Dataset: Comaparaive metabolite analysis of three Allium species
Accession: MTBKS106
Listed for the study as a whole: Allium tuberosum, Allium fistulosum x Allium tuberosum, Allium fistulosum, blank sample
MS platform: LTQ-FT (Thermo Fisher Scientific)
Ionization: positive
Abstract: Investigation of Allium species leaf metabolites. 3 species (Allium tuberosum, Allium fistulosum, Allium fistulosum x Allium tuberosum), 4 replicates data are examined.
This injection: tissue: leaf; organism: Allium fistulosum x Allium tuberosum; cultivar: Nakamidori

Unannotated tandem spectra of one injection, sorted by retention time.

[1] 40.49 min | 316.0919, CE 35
strong (>30%): 260.964 298.373 249.938 273.109
medium (5-30%): 279.108 295.945 288.321 280.044 227.224 300.972 173.045 224.161 238.100 212.270 157.109 274.942 234.191 283.088 294.927 144.986 302.110 270.139

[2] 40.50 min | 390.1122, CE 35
strong (>30%): 308.045 372.343
medium (5-30%): 371.304 297.699 321.951 376.098 191.226 381.117 165.185 383.992 344.254 375.105 333.030 367.227 265.064 133.178 309.204 338.053 178.147 334.188 341.326 361.068

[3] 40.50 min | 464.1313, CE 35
strong (>30%): 446.456 209.066 444.857 455.116 193.012 448.933 423.067 211.079 440.946 208.005 284.226 324.688 421.257 389.913 346.317 383.668
medium (5-30%): 379.083 409.119 417.893 436.730 397.156 443.019

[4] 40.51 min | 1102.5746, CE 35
strong (>30%): 665.249
medium (5-30%): 1083.602 647.298 1043.416 485.310 666.370 1084.718 486.187 607.384 892.476 970.367 891.452 648.312 339.230 632.247
weak (<5%): 745.447 598.336

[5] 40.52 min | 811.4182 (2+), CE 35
strong (>30%): 736.583 680.091
medium (5-30%): 737.498 1164.564 722.675 787.862 1165.602 788.594 681.073 1065.527 801.646 793.124 666.490 665.759 1221.593 1066.499
weak (<5%): 794.052 1222.641 994.471 727.687 1166.690

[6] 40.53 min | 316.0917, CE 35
strong (>30%): 261.001 298.323 288.010 275.030 294.872 280.265 308.686 279.245
medium (5-30%): 145.828 205.834 250.267 272.917 260.185 271.068 289.159 283.101 293.689 301.259 268.308 94.993 251.274 215.262

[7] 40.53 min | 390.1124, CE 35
strong (>30%): 307.931 164.173 165.157 380.905
medium (5-30%): 361.270 317.391 266.020 333.971 375.768 375.020 345.751 281.245 193.041 333.164 341.212 251.029 242.294 384.854 383.351 353.010 191.068 334.879

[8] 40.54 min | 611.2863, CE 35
strong (>30%): 398.285 449.192 397.244 448.199 578.276
medium (5-30%): 450.200 399.263 437.179 195.056 366.203 369.237 436.305 579.210 368.231 236.109 196.065 365.227
weak (<5%): 237.111 435.349 592.359 593.265

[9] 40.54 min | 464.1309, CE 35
strong (>30%): 446.322 209.170 195.033 445.405 417.980 194.115 396.967
medium (5-30%): 429.309 374.156 268.108 304.133 299.684 207.899 309.807 420.221 298.123 448.994 438.934 422.729 427.255 405.085 196.024

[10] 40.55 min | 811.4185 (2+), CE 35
strong (>30%): 736.597 680.076
medium (5-30%): 737.484 1164.531 666.126 788.469 681.012 787.868 793.193 722.984 1165.579 722.366 1065.481 801.706 1221.551
weak (<5%): 794.045 1066.593 727.683 1222.539 994.358 728.380

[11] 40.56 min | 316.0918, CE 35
strong (>30%): 261.019 298.273 307.222 297.309 278.945
medium (5-30%): 294.301 309.277 257.731 272.989 293.240 275.126 270.205 198.147 235.192 189.190 259.188 173.127 301.340 248.218 202.174 289.133 133.119

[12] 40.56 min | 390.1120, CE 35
strong (>30%): 308.030 372.325 151.135
medium (5-30%): 381.072 354.126 191.011 344.171 341.272 374.195 321.733 371.244 376.144 164.063 349.237 133.097 242.126 135.139 375.022 278.202 276.918 297.743 366.897

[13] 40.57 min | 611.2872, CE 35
strong (>30%): 449.237 398.232 448.275 397.230
medium (5-30%): 578.256 450.221 399.172 437.193 195.075 369.209 366.225 579.308 365.280 436.321 236.142 196.151 368.200
weak (<5%): 237.212 593.331 367.444

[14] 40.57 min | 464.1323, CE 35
strong (>30%): 445.481 195.120 446.397 455.033 209.096
medium (5-30%): 440.219 379.405 211.103 193.230 195.900 194.172 449.123 457.152 418.008 404.160 406.089 435.706 269.046 432.383 401.134 226.960 290.182

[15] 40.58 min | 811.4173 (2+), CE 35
strong (>30%): 736.576 679.904
medium (5-30%): 680.600 737.498 788.063 1164.615 666.091 1165.561 723.108 1065.472 793.132 801.681 1221.503 722.354 1222.588
weak (<5%): 727.653 793.882 994.455 1066.541 667.055 789.032 1166.582

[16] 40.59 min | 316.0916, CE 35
strong (>30%): 298.239 260.919 297.373
medium (5-30%): 288.253 250.233 235.226 245.108 280.000 206.072 273.281 264.960 270.236 262.950 91.092 274.243 287.293 255.120 302.358 272.171
weak (<5%): 279.160 306.162 295.852

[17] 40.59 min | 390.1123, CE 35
strong (>30%): 307.976 372.156 371.289 375.848
medium (5-30%): 374.839 380.798 344.296 363.438 335.243 321.706 151.137 343.285 353.305 285.206 305.108 303.119 341.285 374.076 354.057 325.111 369.170 377.095

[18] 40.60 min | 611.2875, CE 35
strong (>30%): 449.209 398.225 397.237 448.233 578.263
medium (5-30%): 450.232 399.260 437.158 195.207 366.268 369.251 579.336 436.174 368.221 196.171 236.195
weak (<5%): 593.321 365.185 237.253 367.268 435.238

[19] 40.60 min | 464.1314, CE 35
strong (>30%): 445.660 421.251
medium (5-30%): 209.008 373.867 403.204 195.185 227.251 208.117 440.871 224.228 449.506 395.059 429.330 454.822 447.810 350.404 414.425 427.686 417.858 282.131 211.130 379.182

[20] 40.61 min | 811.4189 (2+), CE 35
strong (>30%): 736.601 680.078
medium (5-30%): 1164.537 737.467 787.878 722.620 1165.595 788.582 680.971 665.889 1065.501 801.695 1221.520 793.193 666.670 794.048
weak (<5%): 727.610 1222.597 1166.579 1066.583 994.432 723.579

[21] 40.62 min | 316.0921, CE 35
strong (>30%): 298.271 297.349 260.980 279.137
medium (5-30%): 273.209 242.224 299.345 308.220 176.207 284.213 308.850 189.230 256.312 287.351 258.073 301.149 275.169 222.946 246.276
weak (<5%): 262.159 269.177 236.272

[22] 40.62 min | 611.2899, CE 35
strong (>30%): 449.213 398.226 448.222 397.218 578.252
medium (5-30%): 450.234 399.219 437.258 195.157 369.318 366.205 579.334 436.315 236.183 196.076 368.215 365.290
weak (<5%): 593.309 237.232 367.223

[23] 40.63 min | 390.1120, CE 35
strong (>30%): 308.033 372.277 371.431 349.220 374.968
medium (5-30%): 298.139 191.176 353.316 151.067 341.291 321.980 297.348 380.354 343.313 345.784 333.827 284.242 163.835 133.174 251.200 363.941 376.015

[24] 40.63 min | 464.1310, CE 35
strong (>30%): 445.403 209.104 446.154 404.936 195.058 422.894 427.494 418.011 435.037
medium (5-30%): 324.810 208.095 431.335 192.978 194.050 210.183 269.285 456.025 452.790 424.320 448.351 335.824 381.435

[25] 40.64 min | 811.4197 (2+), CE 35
strong (>30%): 737.007 736.277 680.631 679.836 788.094 1164.556
medium (5-30%): 666.063 1165.632 801.738 1065.502 793.634 722.381 1221.525 723.009 789.025 1066.487 727.594 792.878 994.468 1222.533 737.916 1166.523

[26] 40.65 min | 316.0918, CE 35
strong (>30%): 298.135 273.103 261.024 280.286
medium (5-30%): 288.322 259.176 242.291 302.148 306.929 304.053 287.231 251.090 147.983 274.329 250.273 248.097 290.854
weak (<5%): 295.807 203.183 298.765 272.229 98.073

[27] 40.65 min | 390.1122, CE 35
strong (>30%): 371.142 308.067 372.327 380.950 321.992 164.147
medium (5-30%): 367.446 349.217 137.042 323.385 344.344 267.139 362.032 327.314 353.079 333.319 347.281 359.898 376.089 334.891 319.391 358.212

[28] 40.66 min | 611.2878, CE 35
strong (>30%): 449.208 398.245 397.236 448.221 578.181
medium (5-30%): 450.196 399.193 437.258 195.020 366.163 369.245 579.307 368.263 436.257 365.154 196.095 236.135
weak (<5%): 367.228 592.398 593.235 237.128 435.361

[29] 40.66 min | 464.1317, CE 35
strong (>30%): 445.659 195.068 434.804 378.995 209.034 447.534 337.052 194.107 193.198 449.117 293.290 298.016 442.093 448.270 420.036
medium (5-30%): 248.163 210.170 440.377 266.293 425.803 389.428 418.157

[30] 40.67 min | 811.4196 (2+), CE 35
strong (>30%): 736.587 680.096
medium (5-30%): 737.497 1164.565 666.071 788.618 722.647 680.979 787.843 1165.646 793.247 1065.406 801.719 794.113 1221.568
weak (<5%): 1222.639 994.460 1066.420 1166.579 727.700 308.240

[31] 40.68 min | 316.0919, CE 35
strong (>30%): 298.302 297.266 261.144 242.245
medium (5-30%): 280.295 273.136 292.823 306.678 303.885 295.310 275.155 271.185 221.854 262.252 264.871 272.331 279.346 254.972 281.057 191.190 303.274 189.183

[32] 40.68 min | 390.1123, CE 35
strong (>30%): 308.015 375.150 372.409 371.256 165.070
medium (5-30%): 137.103 362.218 376.052 164.155 151.189 270.277 305.258 335.025 331.140 178.154 374.345 326.986 366.944 383.003 133.123 290.731 377.945

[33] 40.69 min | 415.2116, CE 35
strong (>30%): 119.059 295.038
medium (5-30%): 133.150 277.063 368.855 279.211 247.042 397.113 127.134 396.197 258.985
weak (<5%): 117.049 406.763 145.106 217.145 327.141

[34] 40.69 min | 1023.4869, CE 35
strong (>30%): 994.855 891.176 871.735 790.972 779.072 779.796
medium (5-30%): 698.579 681.671 618.262 360.927 905.358 404.873 567.115 1007.077 554.270 887.038 500.111 952.399 416.497 876.566 848.442 861.298

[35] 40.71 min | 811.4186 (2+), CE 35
strong (>30%): 736.356 737.113 680.095
medium (5-30%): 1164.594 788.520 787.850 666.061 722.616 793.160 681.149 1165.600 1065.472 1221.507 1222.592 793.920 801.784 994.465 1066.605 728.137 723.531 667.007 1166.536

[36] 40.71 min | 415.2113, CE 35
strong (>30%): 295.121 277.071 133.101 368.813 247.143 279.201
medium (5-30%): 127.086 397.273 151.188 259.177 117.147 347.978 145.193 216.949 398.859 255.300
weak (<5%): 327.050 400.026 334.256 328.409 403.965 333.363

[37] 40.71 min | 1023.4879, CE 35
strong (>30%): 891.019 1005.459 974.591 941.761 666.998
medium (5-30%): 892.132 435.389 968.068 828.641 714.586 741.383 890.187 631.939 972.620 381.420 778.024 790.942 555.010 778.919 949.792
weak (<5%): 783.514 320.217

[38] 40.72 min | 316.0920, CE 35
strong (>30%): 298.245 273.114 297.368 260.954 288.208
medium (5-30%): 242.293 279.087 161.168 272.060 283.283 201.028 183.899 274.201 231.166 289.129 264.941 232.216 237.882 300.304 181.947 301.781 175.788

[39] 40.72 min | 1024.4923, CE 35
strong (>30%): 812.153 1007.032 580.875 987.648 583.072 681.558 996.416 962.670 965.408 733.262 863.448
medium (5-30%): 352.290 883.223 355.224

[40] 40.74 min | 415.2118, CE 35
strong (>30%): 119.100 295.131
medium (5-30%): 277.074 133.121 247.129 279.185 368.933 127.104 259.018 397.184 151.141
weak (<5%): 117.142 217.218

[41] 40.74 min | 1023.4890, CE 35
strong (>30%): 891.006 964.101 926.662
medium (5-30%): 435.737 779.260 443.148 892.059 777.945 907.485 791.146 779.988 876.906 934.287 551.262 622.961 956.271 861.737
weak (<5%): 938.140 973.419

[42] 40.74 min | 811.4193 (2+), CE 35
strong (>30%): 736.573 680.490
medium (5-30%): 679.850 737.540 788.110 1164.560 666.094 722.578 1165.551 1065.490 1221.511 793.146 801.749 1066.494 788.992 1222.692
weak (<5%): 727.731 1166.570 794.073 723.489

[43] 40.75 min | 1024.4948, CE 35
strong (>30%): 641.005 1005.543 859.105 746.333 830.989 959.550
medium (5-30%): 559.581 978.152 733.418 862.174 968.915 553.424 681.297 979.135 987.691 501.500

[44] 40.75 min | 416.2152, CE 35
strong (>30%): 119.087 120.104 295.120
medium (5-30%): 133.031 296.180 369.873 127.119 278.124 407.099 277.026 396.294 280.176 145.152 279.221 247.241 260.034 134.027 248.132 259.144 151.190
weak (<5%): 400.036 398.444

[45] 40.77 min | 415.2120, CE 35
strong (>30%): 119.128 295.147
medium (5-30%): 133.158 277.027 279.101 246.986 127.137 117.060 397.231 259.089
weak (<5%): 151.133 369.042

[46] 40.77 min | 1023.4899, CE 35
strong (>30%): 891.131 645.931 609.737 871.017 791.302 890.383 357.308
medium (5-30%): 418.311 738.668 678.631 818.448 844.506 647.203 381.784 336.854 889.661 790.573 950.563

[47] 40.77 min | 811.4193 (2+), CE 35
strong (>30%): 736.346 737.049 680.550 679.795
medium (5-30%): 1164.523 788.170 666.160 722.653 1165.613 1065.418 793.655 801.775 1221.530 789.007 1222.619 1066.519 727.736 737.963 994.447 1166.531 792.775
weak (<5%): 723.459

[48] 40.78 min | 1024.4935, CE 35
strong (>30%): 965.749 778.120 993.672 682.641
medium (5-30%): 962.353 675.501 966.846 706.711 695.606 745.401 453.944 535.187 844.236

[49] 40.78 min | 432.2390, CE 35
strong (>30%): 422.888 343.151 355.682 342.309 414.358 415.189 344.230 304.219 312.189
medium (5-30%): 368.341 416.055 388.990 171.129 416.664 278.313 409.981 341.150 335.350 207.152 376.080 311.024 351.159

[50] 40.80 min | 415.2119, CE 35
strong (>30%): 119.118 295.190
medium (5-30%): 133.130 277.174 279.153 247.076 127.060 368.993
weak (<5%): 117.081 259.152 151.114 397.226 145.010

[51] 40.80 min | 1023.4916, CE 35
strong (>30%): 890.902 778.667 1008.503 987.215
medium (5-30%): 779.267 944.624 912.439 777.712 354.898 766.804 570.594 727.458 882.934 893.515 1004.533 836.437 889.852 790.283 603.228 967.580 658.897 666.957

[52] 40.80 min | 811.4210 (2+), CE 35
strong (>30%): 737.016 736.312 680.086
medium (5-30%): 788.108 1164.510 722.693 793.309 1165.553 681.100 1221.600 801.707 665.855 1065.498 666.594 789.133 727.723 1222.630 1066.513 737.922 794.154
weak (<5%): 994.446 1166.574

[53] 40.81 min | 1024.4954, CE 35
strong (>30%): 944.757 983.621 580.179 681.992 502.212 698.373 779.920
medium (5-30%): 549.215 693.982 860.391 643.323 781.191 987.525 861.326

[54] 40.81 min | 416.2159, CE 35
strong (>30%): 119.062 120.054 296.135
medium (5-30%): 369.866 133.015 278.159 396.226 134.160 398.356 127.118 277.054 280.115 248.051 279.284 117.073 397.238 151.090 128.153 348.327 407.257 217.974 399.793

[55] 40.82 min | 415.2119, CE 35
strong (>30%): 294.971 133.036 277.022 279.184 127.138
medium (5-30%): 247.133 368.842 151.154 397.175 259.091 117.064 406.832 145.003 217.212
weak (<5%): 391.834 232.798 396.174 251.206 228.777 327.073 347.099 386.689

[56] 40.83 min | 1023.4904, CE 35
strong (>30%): 847.086 779.014 790.614 986.478 810.146 890.970 797.680 778.037 743.437 744.378 724.354
medium (5-30%): 1005.410 891.964 1003.621 890.033 1006.303

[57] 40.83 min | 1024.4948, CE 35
strong (>30%): 972.298 1006.248 827.679 1007.613
medium (5-30%): 831.476 953.767 976.185 978.393 1006.927 874.430 729.366 844.941

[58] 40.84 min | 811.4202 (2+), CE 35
strong (>30%): 736.592 680.072
medium (5-30%): 737.503 1164.475 788.633 722.573 787.815 1165.479 680.984 666.580 793.223 801.783 665.819 1065.560 1221.531
weak (<5%): 1222.596 1166.608 1066.525 727.934 994.427

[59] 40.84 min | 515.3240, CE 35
strong (>30%): 469.040
medium (5-30%): 501.070
weak (<5%): 381.171

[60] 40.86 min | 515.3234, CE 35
strong (>30%): 469.105
medium (5-30%): 486.497
weak (<5%): 501.068 381.078

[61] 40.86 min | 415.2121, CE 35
strong (>30%): 119.152 295.124
medium (5-30%): 276.919 133.137 368.894 127.070 279.238 247.049
weak (<5%): 151.064 259.104 117.052 392.059 397.286

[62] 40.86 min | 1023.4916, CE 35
strong (>30%): 891.033 1005.295 892.037 693.879 668.248 779.301 878.496
medium (5-30%): 1006.135 930.113 860.507 698.500 519.444 780.642 765.414 935.517 889.672 828.587

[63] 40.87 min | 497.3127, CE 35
strong (>30%): 335.368 443.247 479.204
medium (5-30%): 461.406 261.314 369.374 351.297 303.336 387.374 333.333 327.238 317.304 315.370 159.166 171.098 405.272 183.143 199.251 425.283 185.203 341.294 377.358
